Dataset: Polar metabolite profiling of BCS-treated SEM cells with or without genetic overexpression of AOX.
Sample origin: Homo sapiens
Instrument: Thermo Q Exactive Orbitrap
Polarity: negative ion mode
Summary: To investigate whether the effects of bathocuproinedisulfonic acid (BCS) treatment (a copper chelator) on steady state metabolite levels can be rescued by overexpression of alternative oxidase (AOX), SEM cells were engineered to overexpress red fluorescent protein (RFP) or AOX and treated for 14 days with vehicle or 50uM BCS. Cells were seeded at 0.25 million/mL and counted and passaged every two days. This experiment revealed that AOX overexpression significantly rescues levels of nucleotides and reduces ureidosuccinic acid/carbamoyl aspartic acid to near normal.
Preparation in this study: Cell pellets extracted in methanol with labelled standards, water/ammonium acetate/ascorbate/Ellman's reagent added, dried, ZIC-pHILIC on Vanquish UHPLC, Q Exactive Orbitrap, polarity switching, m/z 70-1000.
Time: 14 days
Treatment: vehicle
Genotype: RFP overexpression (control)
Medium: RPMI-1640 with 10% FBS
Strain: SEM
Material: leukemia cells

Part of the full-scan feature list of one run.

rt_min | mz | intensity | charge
2.31 | 224.987 | 8.8e4 | -
2.31 | 434.023 | 8.8e4 | -
2.31 | 250.054 | 7.4e4 | -
2.31 | 185.987 | 7.2e4 | -
2.31 | 281.161 | 7.2e4 | -
2.31 | 145.123 | 7.2e4 | -
2.31 | 266.103 | 6.8e4 | -
2.31 | 123.902 | 6.8e4 | -
2.31 | 225.113 | 6.4e4 | -
2.31 | 649.073 | 6.3e4 | -
2.33 | 277.029 | 6.9e5 | 1
2.33 | 560.993 | 3.8e5 | -
2.33 | 443.038 | 3.6e5 | 1
2.33 | 398.230 | 3.2e5 | 1
2.33 | 545.974 | 1.5e5 | 1
2.33 | 270.044 | 1.3e5 | -
2.33 | 350.045 | 1.2e5 | -
2.33 | 529.998 | 1.1e5 | 1
2.33 | 480.975 | 9.7e4 | -
2.33 | 320.089 | 5.8e4 | -
2.34 | 214.145 | 1.1e6 | -
2.34 | 177.031 | 1.1e6 | 1
2.34 | 126.996 | 9.3e5 | -
2.34 | 143.980 | 9.1e5 | -
2.34 | 518.051 | 7.7e5 | 1
2.34 | 197.012 | 5.8e5 | -
2.34 | 183.103 | 5.5e5 | -
2.34 | 157.087 | 4.7e5 | -
2.34 | 173.118 | 4.6e5 | -
2.34 | 151.051 | 4.3e5 | -
2.34 | 206.004 | 4.2e5 | -
2.34 | 256.155 | 3.9e5 | -
2.34 | 312.996 | 2.3e5 | -
2.34 | 142.986 | 2.1e5 | -
2.34 | 122.025 | 2.1e5 | -
2.34 | 185.082 | 2.1e5 | -
2.34 | 258.171 | 2.0e5 | -
2.34 | 169.087 | 2.0e5 | -
2.34 | 176.035 | 2.0e5 | -
2.34 | 107.061 | 2.0e5 | -
2.34 | 515.981 | 2.0e5 | -
2.34 | 254.698 | 1.8e5 | -
2.34 | 385.035 | 1.7e5 | -
2.34 | 421.017 | 1.6e5 | 1
2.34 | 483.023 | 1.5e5 | -
2.34 | 232.024 | 1.4e5 | -
2.34 | 157.051 | 1.4e5 | -
2.34 | 199.098 | 1.3e5 | -
2.34 | 173.082 | 1.3e5 | -
2.34 | 112.986 | 1.3e5 | -
2.34 | 302.990 | 1.2e5 | -
2.34 | 362.994 | 1.2e5 | -
2.34 | 526.165 | 1.1e5 | -
2.34 | 156.983 | 1.1e5 | -
2.34 | 399.048 | 9.2e4 | -
2.34 | 110.991 | 8.6e4 | -
2.34 | 253.047 | 8.4e4 | -
2.34 | 215.092 | 8.2e4 | -
2.34 | 334.051 | 8.1e4 | -
2.34 | 261.134 | 7.6e4 | -
2.34 | 244.155 | 7.4e4 | -
2.34 | 448.139 | 7.3e4 | -
2.34 | 339.157 | 7.0e4 | -
2.34 | 373.992 | 6.8e4 | -
2.34 | 201.077 | 6.5e4 | -
2.34 | 357.168 | 6.5e4 | -
2.34 | 231.124 | 6.4e4 | -
2.34 | 561.148 | 6.2e4 | -
2.34 | 283.192 | 5.9e4 | -
2.34 | 255.160 | 5.8e4 | -
2.36 | 461.041 | 1.2e6 | 1
2.36 | 475.111 | 3.6e5 | 1
2.36 | 490.881 | 3.6e5 | 1
2.36 | 497.092 | 1.8e5 | 1
2.36 | 259.033 | 1.5e5 | -
2.36 | 435.033 | 1.2e5 | -
2.36 | 229.023 | 1.0e5 | -
2.36 | 549.950 | 1.9e5 | -
2.36 | 187.098 | 1.7e5 | -
2.36 | 131.071 | 1.5e5 | -
2.36 | 429.022 | 1.1e5 | 1
2.36 | 464.301 | 8.3e4 | -
2.36 | 348.978 | 7.7e4 | -
2.36 | 516.985 | 7.0e4 | -
2.36 | 346.980 | 6.8e4 | -
2.36 | 152.035 | 6.5e4 | -
2.36 | 419.003 | 6.4e4 | -
2.36 | 411.038 | 5.9e4 | -
2.38 | 243.160 | 1.0e5 | -
2.39 | 394.965 | 7.4e5 | 1
2.39 | 257.981 | 2.5e5 | 1
2.39 | 646.988 | 1.3e5 | -
2.39 | 123.009 | 8.1e4 | -
2.39 | 347.018 | 7.0e4 | -
2.39 | 575.996 | 6.9e4 | -
2.39 | 200.129 | 6.5e4 | -
2.41 | 93.034 | 2.8e5 | -
2.41 | 169.098 | 8.8e4 | -
2.44 | 187.061 | 1.2e5 | -
2.46 | 143.108 | 1.2e6 | -
2.46 | 115.004 | 7.4e4 | -
2.46 | 234.158 | 6.8e4 | -
2.46 | 241.119 | 6.4e4 | -
2.46 | 219.969 | 6.3e4 | -
2.49 | 248.973 | 6.8e5 | -
2.49 | 257.981 | 1.7e5 | -
2.49 | 137.024 | 1.6e5 | -
2.49 | 172.991 | 1.2e5 | -
2.49 | 96.970 | 1.1e5 | -
2.49 | 148.945 | 9.6e4 | -
2.49 | 100.985 | 9.6e4 | -
2.49 | 794.557 | 8.0e4 | -
2.49 | 806.595 | 6.7e4 | -
2.49 | 179.009 | 6.6e4 | -
2.49 | 221.082 | 5.7e4 | -
2.51 | 199.007 | 1.5e5 | -
2.51 | 112.988 | 7.4e4 | -
2.51 | 167.038 | 6.7e4 | -
2.54 | 151.040 | 3.8e5 | -
2.54 | 148.987 | 2.1e5 | -
2.54 | 150.999 | 6.7e4 | -
2.56 | 382.984 | 1.1e5 | -
2.56 | 166.015 | 8.7e4 | -
2.56 | 147.056 | 7.9e4 | -
2.56 | 793.548 | 7.2e4 | -
2.56 | 464.991 | 7.0e4 | -
2.56 | 396.947 | 6.6e4 | -
2.56 | 161.046 | 6.4e4 | -
2.56 | 182.010 | 6.1e4 | -
2.59 | 381.981 | 7.2e5 | -
2.59 | 148.988 | 2.6e5 | -
2.59 | 149.042 | 1.3e5 | -
2.59 | 133.017 | 9.1e4 | -
2.59 | 103.040 | 8.5e4 | -
2.59 | 136.017 | 8.2e4 | -
2.59 | 130.017 | 6.4e4 | -
2.61 | 182.987 | 2.2e5 | -
2.61 | 222.973 | 1.2e5 | -
2.61 | 605.971 | 1.0e5 | -
2.61 | 113.024 | 8.8e4 | -
2.61 | 151.001 | 7.1e4 | -
2.61 | 348.978 | 5.7e4 | -
2.63 | 383.977 | 7.6e4 | -
2.64 | 178.984 | 6.3e5 | -
2.64 | 185.112 | 1.5e5 | -
2.64 | 222.971 | 1.5e5 | -
2.64 | 118.041 | 1.5e5 | -
2.64 | 148.946 | 1.4e5 | -
2.64 | 93.019 | 1.2e5 | -
2.64 | 172.958 | 1.0e5 | -
2.64 | 146.025 | 9.8e4 | -
2.64 | 210.023 | 9.5e4 | -
2.64 | 257.981 | 8.5e4 | -
2.64 | 179.976 | 8.0e4 | -
2.64 | 123.045 | 6.8e4 | -
2.66 | 168.012 | 2.5e5 | -
2.66 | 151.981 | 2.0e5 | -
2.66 | 398.970 | 8.1e4 | 1
2.66 | 92.025 | 7.4e4 | -
2.69 | 74.991 | 2.4e5 | -
2.69 | 112.988 | 9.3e4 | -
2.69 | 228.205 | 6.6e4 | -
2.69 | 223.134 | 6.3e4 | -
2.69 | 142.051 | 6.1e4 | -
2.69 | 109.041 | 6.1e4 | -
2.71 | 92.022 | 1.5e5 | -
2.71 | 307.213 | 9.9e4 | -
2.71 | 222.973 | 9.9e4 | -
2.71 | 141.056 | 8.6e4 | -
2.71 | 792.545 | 7.7e4 | -
2.71 | 767.547 | 7.2e4 | -
2.71 | 173.018 | 5.7e4 | -
2.74 | 169.098 | 9.7e4 | -
2.74 | 139.007 | 7.0e4 | -
2.74 | 223.072 | 6.8e4 | -
2.74 | 145.087 | 6.2e4 | -
2.76 | 126.012 | 1.2e6 | -
2.76 | 195.004 | 4.7e5 | -
2.76 | 83.014 | 2.2e5 | -
2.76 | 192.067 | 1.8e5 | -
2.76 | 170.009 | 1.2e5 | -
2.76 | 179.005 | 1.0e5 | -
2.76 | 127.040 | 8.4e4 | -
2.76 | 111.020 | 6.4e4 | -
2.76 | 505.997 | 5.9e4 | -
2.79 | 261.937 | 1.2e6 | 1
2.79 | 171.005 | 6.7e5 | -
2.79 | 178.984 | 4.9e5 | -
2.79 | 128.009 | 3.5e5 | -
2.79 | 145.051 | 1.8e5 | -
2.79 | 155.071 | 1.2e5 | -
2.79 | 389.986 | 1.2e5 | 1
2.79 | 413.942 | 1.0e5 | -
2.79 | 127.015 | 9.1e4 | -
2.79 | 172.142 | 7.3e4 | -
2.79 | 384.963 | 5.8e4 | -
2.81 | 310.003 | 1.8e5 | -
2.81 | 262.974 | 1.1e5 | -
2.81 | 200.174 | 1.1e5 | -
2.81 | 225.981 | 1.0e5 | -
2.81 | 271.228 | 6.2e4 | -
2.84 | 101.061 | 6.2e5 | -
2.84 | 173.002 | 2.4e5 | -
2.84 | 163.113 | 9.9e4 | -
2.84 | 93.001 | 9.1e4 | -
2.84 | 129.031 | 8.7e4 | -
2.84 | 138.990 | 7.0e4 | -
2.84 | 396.947 | 6.5e4 | -
2.84 | 211.098 | 6.4e4 | -
2.84 | 116.014 | 6.1e4 | -
2.86 | 446.920 | 6.8e4 | -
2.86 | 76.970 | 2.3e5 | -
2.86 | 364.061 | 2.2e5 | -
2.86 | 484.927 | 1.7e5 | -
2.86 | 144.030 | 1.7e5 | -
2.86 | 148.945 | 1.6e5 | -
2.86 | 500.920 | 1.1e5 | -
2.86 | 84.009 | 1.0e5 | -
2.86 | 125.061 | 8.7e4 | -
2.86 | 277.181 | 7.2e4 | -
2.86 | 112.999 | 6.1e4 | -
2.89 | 468.953 | 1.1e6 | -
2.89 | 179.000 | 5.8e5 | -
2.89 | 122.995 | 4.4e5 | -
2.89 | 149.000 | 3.5e5 | -
2.89 | 180.996 | 2.8e5 | -
2.89 | 178.929 | 2.3e5 | -
2.89 | 714.928 | 2.1e5 | -
2.89 | 549.950 | 2.0e5 | -
2.89 | 470.949 | 1.5e5 | -
2.89 | 222.973 | 1.2e5 | -
2.89 | 170.991 | 1.1e5 | -
2.89 | 522.081 | 9.5e4 | -
2.89 | 452.968 | 6.9e4 | -
2.89 | 742.542 | 6.9e4 | -
2.89 | 241.119 | 6.9e4 | -
2.89 | 243.180 | 6.5e4 | -
2.89 | 850.614 | 6.1e4 | -
2.89 | 153.979 | 5.7e4 | -
2.91 | 178.985 | 5.3e5 | -
2.91 | 469.956 | 2.5e5 | -
2.91 | 207.995 | 2.1e5 | -
2.91 | 135.002 | 1.8e5 | -
2.91 | 162.993 | 1.6e5 | -
2.91 | 132.012 | 1.6e5 | -
2.91 | 163.062 | 1.3e5 | -
2.91 | 440.955 | 1.1e5 | -
2.91 | 429.022 | 1.1e5 | -
2.91 | 148.984 | 5.8e4 | -
2.94 | 190.054 | 3.0e5 | -
2.94 | 449.970 | 2.4e5 | -
2.94 | 102.002 | 2.1e5 | -
2.94 | 224.986 | 1.7e5 | -
2.94 | 178.925 | 1.2e5 | -
2.94 | 306.966 | 9.9e4 | -
2.94 | 96.977 | 9.1e4 | -
2.94 | 109.041 | 8.9e4 | -
2.94 | 114.020 | 8.7e4 | -
2.94 | 518.932 | 7.1e4 | -
2.94 | 123.056 | 6.8e4 | -
2.94 | 244.946 | 5.7e4 | -
2.97 | 122.007 | 5.1e5 | -
2.97 | 179.992 | 3.8e5 | -
2.97 | 143.071 | 2.6e5 | -
2.97 | 133.087 | 1.1e5 | -
2.97 | 178.051 | 1.0e5 | -
2.97 | 434.070 | 9.1e4 | 1
2.97 | 151.998 | 9.1e4 | -
2.97 | 211.134 | 7.1e4 | -
2.97 | 227.129 | 6.4e4 | -
2.99 | 100.040 | 6.6e5 | -
2.99 | 353.049 | 6.3e5 | -
2.99 | 122.002 | 4.5e5 | -
2.99 | 87.009 | 3.4e5 | -
2.99 | 133.994 | 3.0e5 | -
2.99 | 442.932 | 2.4e5 | 1
2.99 | 199.982 | 1.7e5 | -
2.99 | 88.004 | 1.2e5 | -
2.99 | 200.002 | 1.0e5 | -
2.99 | 239.140 | 7.8e4 | -
2.99 | 173.018 | 7.8e4 | -
2.99 | 120.994 | 7.8e4 | -
2.99 | 194.987 | 7.6e4 | -
2.99 | 194.006 | 7.1e4 | -
2.99 | 424.963 | 5.9e4 | -
2.99 | 132.987 | 5.9e4 | -
3.02 | 165.019 | 3.5e5 | -
3.02 | 179.056 | 2.5e5 | -
3.02 | 116.035 | 2.3e5 | -
3.02 | 179.003 | 2.1e5 | -
3.02 | 105.019 | 2.1e5 | -
3.02 | 415.007 | 2.1e5 | -
3.02 | 98.025 | 1.8e5 | -
3.02 | 149.042 | 1.6e5 | -
3.02 | 149.002 | 1.3e5 | -
3.02 | 354.052 | 1.2e5 | -
3.02 | 311.915 | 1.1e5 | -
3.02 | 192.012 | 1.0e5 | -
3.02 | 125.900 | 9.2e4 | -
3.02 | 89.027 | 9.0e4 | -
3.02 | 284.956 | 8.8e4 | -
3.02 | 218.985 | 8.6e4 | -
3.02 | 508.946 | 6.6e4 | -
3.04 | 447.037 | 7.2e4 | -
3.04 | 149.994 | 3.0e5 | -
3.04 | 533.992 | 2.2e5 | 1
3.04 | 147.030 | 2.0e5 | -
3.04 | 149.009 | 1.2e5 | -
3.04 | 248.080 | 1.0e5 | -
3.04 | 205.832 | 8.2e4 | -
3.04 | 116.934 | 7.2e4 | -
3.04 | 161.046 | 7.0e4 | -
3.04 | 223.134 | 6.1e4 | -
3.04 | 169.123 | 6.1e4 | -
3.04 | 185.987 | 6.0e4 | -
3.04 | 313.913 | 5.8e4 | -
3.07 | 178.929 | 2.3e5 | -
3.07 | 114.936 | 1.5e5 | -
3.07 | 122.033 | 1.3e5 | -
3.07 | 368.966 | 1.2e5 | -
3.07 | 173.082 | 1.0e5 | -
3.07 | 172.142 | 1.0e5 | -
3.07 | 371.017 | 8.4e4 | -
3.07 | 508.892 | 7.9e4 | -
3.07 | 212.835 | 7.6e4 | -
3.07 | 298.003 | 7.5e4 | -
3.07 | 118.030 | 6.7e4 | -
3.07 | 486.924 | 6.5e4 | -
3.07 | 399.943 | 6.4e4 | -
3.09 | 490.881 | 7.8e5 | -
3.09 | 148.988 | 2.9e5 | -
3.09 | 521.991 | 2.0e5 | -
3.09 | 131.035 | 1.5e5 | -
3.09 | 121.983 | 1.4e5 | -
3.09 | 223.980 | 1.3e5 | -
3.09 | 151.005 | 1.1e5 | -
3.09 | 223.798 | 1.0e5 | -
3.09 | 127.040 | 9.2e4 | -
3.09 | 199.134 | 8.8e4 | -
3.09 | 196.867 | 8.7e4 | -
3.09 | 704.883 | 7.3e4 | -
3.09 | 346.872 | 6.0e4 | -
3.11 | 397.947 | 3.7e5 | -
3.12 | 407.002 | 3.3e5 | 1
3.12 | 123.902 | 2.4e5 | -
3.12 | 492.876 | 1.7e5 | -
3.12 | 105.936 | 1.1e5 | -
3.12 | 846.592 | 8.3e4 | -
3.12 | 337.906 | 7.8e4 | -
3.12 | 178.974 | 7.4e4 | -
3.12 | 130.931 | 7.3e4 | -
3.12 | 107.934 | 6.9e4 | -
3.12 | 112.988 | 6.8e4 | -
3.12 | 763.566 | 6.1e4 | -
3.14 | 348.978 | 9.5e4 | -
3.14 | 491.883 | 1.9e5 | -
3.14 | 254.067 | 9.8e4 | -
3.14 | 214.833 | 8.8e4 | -
3.14 | 522.853 | 7.9e4 | -
3.14 | 114.019 | 7.2e4 | -
3.14 | 141.056 | 6.4e4 | -
3.14 | 86.025 | 5.7e4 | -
3.17 | 256.046 | 5.9e5 | -
3.17 | 742.955 | 1.1e5 | -
3.17 | 346.981 | 8.6e4 | -
3.17 | 227.129 | 8.3e4 | -
3.17 | 169.098 | 7.7e4 | -
3.17 | 220.147 | 7.7e4 | -
3.17 | 522.995 | 7.6e4 | -
3.17 | 416.010 | 7.0e4 | -
3.19 | 117.056 | 1.0e5 | -
3.19 | 257.049 | 9.6e4 | -
3.19 | 135.045 | 7.8e4 | -
3.19 | 225.981 | 7.0e4 | -
3.22 | 480.891 | 2.5e5 | -
3.22 | 135.945 | 2.3e5 | -
3.22 | 383.966 | 2.2e5 | -
3.22 | 159.103 | 9.2e4 | -
3.22 | 265.163 | 6.8e4 | -
3.22 | 311.295 | 5.7e4 | -
3.24 | 186.114 | 3.3e5 | -
3.24 | 128.035 | 1.9e5 | -
3.24 | 83.014 | 1.6e5 | -
3.24 | 96.977 | 9.6e4 | -
3.24 | 694.894 | 9.4e4 | -
3.24 | 146.025 | 9.3e4 | -
3.24 | 116.080 | 8.2e4 | -
3.24 | 99.045 | 7.4e4 | -
3.24 | 462.992 | 6.9e4 | -
3.24 | 226.181 | 6.3e4 | -
3.26 | 378.988 | 7.2e5 | 1
3.27 | 178.984 | 4.7e5 | -
3.27 | 155.108 | 1.1e5 | -
3.27 | 337.980 | 7.0e4 | -
3.27 | 145.087 | 6.1e4 | -
3.29 | 413.959 | 1.6e5 | -
3.29 | 151.001 | 1.0e5 | -
3.29 | 169.008 | 8.9e4 | -
3.31 | 321.965 | 2.9e5 | -
3.32 | 412.955 | 1.2e6 | -
